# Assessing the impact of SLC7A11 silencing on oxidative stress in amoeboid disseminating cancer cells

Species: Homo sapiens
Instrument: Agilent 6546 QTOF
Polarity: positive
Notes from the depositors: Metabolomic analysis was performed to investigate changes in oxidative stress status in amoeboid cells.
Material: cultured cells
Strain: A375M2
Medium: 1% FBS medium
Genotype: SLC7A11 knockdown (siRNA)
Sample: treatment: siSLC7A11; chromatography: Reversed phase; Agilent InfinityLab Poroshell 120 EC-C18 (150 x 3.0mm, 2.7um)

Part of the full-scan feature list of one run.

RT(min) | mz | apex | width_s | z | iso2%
8.29 | 530.188 | 1.0e4 | 8 | 1 | -
8.29 | 684.991 | 9.1e3 | 9 | - | -
8.29 | 827.764 | 7.5e3 | 7 | 3 | -
8.29 | 289.087 | 5.8e3 | 13 | - | -
8.29 | 1255.155 | 4.8e3 | 9 | - | -
8.29 | 562.178 | 4.5e3 | 16 | - | -
8.31 | 369.211 | 1.5e4 | 6 | - | -
8.31 | 185.037 | 1.2e4 | 15 | - | -
8.31 | 709.796 | 1.1e4 | 8 | - | -
8.31 | 709.939 | 1.0e4 | 7 | - | -
8.31 | 827.757 | 7.0e3 | 8 | 3 | -
8.31 | 1081.175 | 6.8e3 | 16 | - | -
8.31 | 633.075 | 6.4e3 | 15 | - | -
8.31 | 266.094 | 5.6e3 | 12 | - | -
8.31 | 229.063 | 5.0e3 | 14 | - | -
8.31 | 139.032 | 5.0e3 | 15 | - | -
8.32 | 1063.208 | 1.9e4 | 18 | 1 | 32
8.32 | 153.065 | 1.8e4 | 16 | - | -
8.32 | 107.060 | 1.5e4 | 14 | - | -
8.32 | 827.927 | 1.2e4 | 8 | 3 | -
8.32 | 474.088 | 1.0e4 | 18 | 1 | -
8.32 | 438.091 | 8.4e3 | 18 | 1 | -
8.32 | 1101.168 | 6.6e3 | 6 | - | -
8.32 | 1217.190 | 6.6e3 | 17 | - | -
8.32 | 372.124 | 6.2e3 | 8 | - | -
8.32 | 460.121 | 5.8e3 | 18 | - | -
8.32 | 259.094 | 5.8e3 | 15 | - | -
8.32 | 1117.118 | 5.5e3 | 17 | - | -
8.34 | 277.078 | 2.2e4 | 9 | 1 | -
8.34 | 650.049 | 1.2e4 | 10 | - | -
8.34 | 633.060 | 1.1e4 | 18 | - | -
8.34 | 649.046 | 8.9e3 | 19 | - | -
8.34 | 1101.150 | 8.6e3 | 8 | - | -
8.34 | 1255.136 | 8.0e3 | 17 | - | -
8.34 | 709.947 | 6.9e3 | 13 | - | -
8.34 | 1277.114 | 5.8e3 | 18 | - | -
8.36 | 653.061 | 1.7e4 | 8 | 1 | -
8.36 | 477.099 | 1.6e4 | 9 | 1 | -
8.36 | 823.008 | 1.6e4 | 9 | 1 | -
8.36 | 669.026 | 1.5e4 | 10 | 1 | -
8.36 | 144.064 | 1.2e4 | 6 | - | -
8.36 | 844.987 | 8.8e3 | 9 | - | -
8.36 | 860.953 | 8.0e3 | 7 | - | -
8.36 | 807.039 | 7.5e3 | 9 | - | -
8.36 | 829.025 | 6.8e3 | 5 | - | -
8.36 | 675.042 | 6.3e3 | 5 | - | -
8.36 | 866.964 | 5.4e3 | 6 | - | -
8.36 | 269.109 | 4.7e3 | 9 | - | -
8.36 | 141.101 | 4.6e3 | 6 | - | -
8.37 | 499.080 | 6.1e3 | 5 | - | -
8.37 | 866.972 | 4.8e3 | 5 | - | -
8.37 | 691.007 | 4.6e3 | 5 | - | -
8.37 | 1020.947 | 4.5e3 | 5 | - | -
8.39 | 440.110 | 5.2e3 | 9 | - | -
8.41 | 123.116 | 8.5e3 | 6 | - | -
8.41 | 397.304 | 5.1e3 | 5 | - | -
8.42 | 102.091 | 1.1e4 | 8 | - | -
8.42 | 585.372 | 9.2e3 | 7 | 1 | -
8.42 | 278.905 | 5.5e3 | 21 | - | -
8.42 | 295.138 | 5.1e3 | 9 | - | -
8.42 | 230.889 | 4.8e3 | 21 | - | -
8.44 | 180.929 | 2.2e4 | 20 | 1 | -
8.44 | 298.095 | 1.3e4 | 6 | - | -
8.44 | 321.150 | 6.8e3 | 9 | - | -
8.44 | 302.194 | 5.0e3 | 6 | - | -
8.46 | 198.939 | 2.2e4 | 20 | - | -
8.46 | 258.880 | 8.6e3 | 21 | - | -
8.46 | 236.909 | 5.7e3 | 7 | - | -
8.46 | 224.885 | 4.9e3 | 18 | - | -
8.47 | 298.869 | 1.6e4 | 18 | - | -
8.47 | 372.869 | 9.4e3 | 21 | - | -
8.47 | 126.936 | 8.3e3 | 18 | - | -
8.47 | 295.092 | 6.9e3 | 6 | - | -
8.47 | 414.839 | 6.3e3 | 20 | - | -
8.47 | 118.946 | 6.0e3 | 17 | - | -
8.49 | 710.217 | 2.0e4 | 6 | - | -
8.49 | 109.942 | 9.1e3 | 19 | - | -
8.49 | 302.891 | 8.6e3 | 19 | - | -
8.49 | 306.189 | 7.7e3 | 8 | - | -
8.49 | 709.646 | 7.7e3 | 7 | 1 | -
8.49 | 621.313 | 6.2e3 | 7 | - | -
8.49 | 621.443 | 6.2e3 | 5 | - | -
8.51 | 827.918 | 1.9e4 | 7 | 3 | -
8.51 | 709.788 | 1.8e4 | 6 | 1 | -
8.51 | 362.757 | 1.7e4 | 6 | 2 | -
8.51 | 710.362 | 1.2e4 | 7 | - | -
8.51 | 993.296 | 1.2e4 | 5 | 1 | -
8.51 | 827.748 | 1.2e4 | 5 | 1 | -
8.51 | 993.699 | 1.2e4 | 5 | - | -
8.51 | 218.888 | 1.1e4 | 49 | - | -
8.51 | 993.498 | 1.1e4 | 6 | - | -
8.51 | 993.901 | 9.4e3 | 6 | - | -
8.51 | 136.930 | 8.5e3 | 18 | - | -
8.51 | 710.506 | 7.8e3 | 8 | - | -
8.51 | 994.102 | 7.8e3 | 5 | - | -
8.51 | 857.410 | 7.6e3 | 6 | 3 | -
8.51 | 993.512 | 7.4e3 | 8 | - | -
8.51 | 610.802 | 6.7e3 | 12 | - | -
8.51 | 397.217 | 5.5e3 | 7 | - | -
8.51 | 857.244 | 5.4e3 | 5 | 3 | -
